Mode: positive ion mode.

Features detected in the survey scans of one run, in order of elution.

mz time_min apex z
553.436 10.98 5.8e1 1
333.149 10.98 4.8e1 -
335.144 10.98 2.1e1 -
1016.564 10.98 1.7e1 -
135.116 10.98 1.5e1 -
331.140 10.98 6.5e1 -
348.142 10.99 3.6e1 -
595.301 11.00 3.5e1 -
130.970 11.00 3.0e1 -
111.523 11.02 3.2e1 -
158.965 11.04 7.9e1 1
110.020 11.04 4.5e1 -
184.988 11.04 2.7e1 -
113.017 11.04 1.9e1 -
430.893 11.05 2.3e1 -
141.964 11.06 7.2e1 -
141.001 11.06 1.6e1 -
128.955 11.07 3.4e1 -
112.520 11.08 1.7e1 -
186.959 11.09 3.3e1 -
355.292 11.09 3.2e1 -
701.380 11.09 3.0e1 -
111.520 11.09 2.4e1 -
307.199 11.14 2.6e1 -
533.221 11.14 2.1e1 2
561.184 11.15 6.7e1 -
300.986 11.15 4.5e1 -
991.511 11.15 3.8e1 -
528.240 11.15 3.5e1 -
1062.422 11.15 3.3e1 -
241.199 11.15 2.4e1 -
247.061 11.15 2.3e1 -
335.250 11.16 5.7e1 -
1063.443 11.16 5.0e1 1
259.212 11.16 4.5e1 -
558.672 11.16 2.2e1 -
733.200 11.16 2.1e1 -
560.178 11.17 4.1e1 -
533.229 11.17 3.2e1 -
1031.502 11.17 2.6e1 -
